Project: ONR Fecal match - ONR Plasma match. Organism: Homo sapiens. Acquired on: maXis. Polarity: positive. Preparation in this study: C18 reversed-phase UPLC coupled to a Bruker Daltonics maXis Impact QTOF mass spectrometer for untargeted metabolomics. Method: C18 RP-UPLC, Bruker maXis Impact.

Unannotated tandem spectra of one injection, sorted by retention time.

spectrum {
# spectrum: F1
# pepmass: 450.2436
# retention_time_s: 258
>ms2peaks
(450.244 100)
(447.234 6)
(417.221 2)
(304.188 2)
(144.075 2)
(436.270 2)
(365.156 1)
}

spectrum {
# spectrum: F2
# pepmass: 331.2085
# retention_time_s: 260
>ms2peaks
(331.209 100)
(255.112 12)
(329.194 9)
(227.117 3)
(181.056 3)
(217.074 2)
}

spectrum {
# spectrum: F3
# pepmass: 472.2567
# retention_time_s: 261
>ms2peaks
(472.256 100)
(469.239 3)
(290.219 3)
(470.249 2)
(469.746 2)
(277.096 2)
(288.193 1)
(452.262 1)
}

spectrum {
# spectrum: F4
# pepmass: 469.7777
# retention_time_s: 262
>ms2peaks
(468.199 100)
(218.096 84)
(285.114 78)
(322.205 78)
}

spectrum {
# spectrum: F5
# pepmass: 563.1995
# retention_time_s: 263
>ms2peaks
(563.200 100)
(527.225 16)
(389.230 13)
(288.925 3)
(528.229 3)
}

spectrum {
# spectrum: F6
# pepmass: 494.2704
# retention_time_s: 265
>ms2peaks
(494.269 100)
(491.159 72)
(492.164 27)
(492.298 12)
(455.183 6)
(332.227 6)
(144.077 3)
(464.265 3)
}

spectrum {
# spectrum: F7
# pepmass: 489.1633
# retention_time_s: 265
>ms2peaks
(489.163 100)
(453.186 11)
(455.181 4)
(487.242 2)
(454.195 2)
(349.026 1)
(356.045 1)
(367.047 1)
}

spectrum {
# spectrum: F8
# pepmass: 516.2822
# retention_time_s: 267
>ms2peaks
(516.283 100)
(513.277 3)
(333.065 2)
(513.779 2)
(385.041 2)
(144.078 2)
(349.036 1)
}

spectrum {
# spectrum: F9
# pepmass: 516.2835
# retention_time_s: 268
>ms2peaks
(516.283 100)
(514.263 6)
(140.069 5)
}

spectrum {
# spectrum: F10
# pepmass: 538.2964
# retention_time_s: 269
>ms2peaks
(538.295 100)
(135.079 5)
(209.117 4)
(173.096 2)
(535.283 2)
(535.781 1)
(536.320 1)
}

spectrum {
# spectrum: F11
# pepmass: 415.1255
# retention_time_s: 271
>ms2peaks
(415.127 100)
(379.150 13)
(246.043 10)
(332.227 6)
(228.029 6)
(264.052 5)
}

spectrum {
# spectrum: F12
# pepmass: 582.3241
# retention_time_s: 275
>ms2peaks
(582.321 100)
(176.069 5)
(579.319 3)
(89.059 2)
}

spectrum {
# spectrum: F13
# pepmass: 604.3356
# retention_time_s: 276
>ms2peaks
(604.334 100)
(133.084 4)
(601.328 4)
(140.066 3)
(602.243 3)
(177.108 2)
(144.076 2)
}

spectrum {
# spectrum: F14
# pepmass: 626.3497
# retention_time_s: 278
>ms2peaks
(623.032 100)
(626.347 77)
(624.032 31)
(541.010 14)
(478.995 6)
(622.036 4)
(559.020 4)
}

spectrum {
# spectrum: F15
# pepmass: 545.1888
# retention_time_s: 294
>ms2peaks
(545.190 100)
(509.213 11)
(511.210 5)
(510.216 4)
(132.090 2)
(253.136 2)
(327.177 2)
(310.887 2)
(267.120 2)
}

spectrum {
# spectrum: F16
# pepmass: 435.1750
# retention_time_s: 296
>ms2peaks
(435.175 100)
(290.213 6)
(399.196 6)
(418.257 3)
(308.233 2)
(400.206 2)
}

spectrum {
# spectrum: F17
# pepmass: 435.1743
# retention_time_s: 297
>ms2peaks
(435.176 100)
(399.198 14)
(290.215 8)
}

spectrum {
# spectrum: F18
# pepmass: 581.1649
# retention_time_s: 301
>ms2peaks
(581.168 100)
(454.850 4)
(545.191 4)
}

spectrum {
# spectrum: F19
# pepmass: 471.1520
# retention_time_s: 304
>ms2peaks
(471.151 100)
(435.174 12)
(164.916 7)
(142.937 3)
(258.168 3)
(399.204 3)
(436.178 2)
(437.173 2)
(216.120 2)
(468.290 2)
(469.286 2)
}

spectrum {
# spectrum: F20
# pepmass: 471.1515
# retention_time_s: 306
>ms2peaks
(471.151 100)
(435.177 15)
(437.174 5)
(290.214 5)
(305.221 5)
}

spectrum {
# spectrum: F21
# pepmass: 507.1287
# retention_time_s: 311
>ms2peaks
(507.128 100)
(471.145 8)
(473.146 7)
(435.180 3)
}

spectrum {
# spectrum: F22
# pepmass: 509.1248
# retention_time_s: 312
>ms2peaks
(507.128 100)
(509.126 93)
(506.310 10)
(471.149 6)
(473.149 5)
(507.301 5)
}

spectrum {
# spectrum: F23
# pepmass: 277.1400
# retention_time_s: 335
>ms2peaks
(201.046 100)
(219.057 30)
(173.048 15)
(84.959 8)
(202.046 8)
(212.947 5)
(183.037 5)
}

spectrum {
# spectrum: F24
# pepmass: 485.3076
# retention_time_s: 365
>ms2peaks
(485.308 100)
(483.295 11)
(482.288 7)
}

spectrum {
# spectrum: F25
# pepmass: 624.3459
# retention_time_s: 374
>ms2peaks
(622.029 100)
(540.007 13)
(255.210 8)
(477.989 4)
}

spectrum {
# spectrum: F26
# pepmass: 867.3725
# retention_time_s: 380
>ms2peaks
(453.167 100)
(454.171 27)
(455.168 14)
(437.191 7)
}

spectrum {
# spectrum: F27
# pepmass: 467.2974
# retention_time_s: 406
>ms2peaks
(467.297 100)
(465.281 19)
(464.274 7)
}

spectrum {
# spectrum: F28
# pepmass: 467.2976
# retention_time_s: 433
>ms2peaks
(467.299 100)
(465.274 8)
(401.166 5)
}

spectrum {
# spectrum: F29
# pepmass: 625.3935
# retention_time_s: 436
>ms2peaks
(622.029 100)
(623.032 25)
(540.006 14)
(477.989 5)
(558.015 5)
(625.392 5)
}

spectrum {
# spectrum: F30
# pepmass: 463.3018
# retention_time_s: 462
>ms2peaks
(463.303 100)
(165.091 11)
(345.239 7)
(166.090 4)
(343.220 4)
}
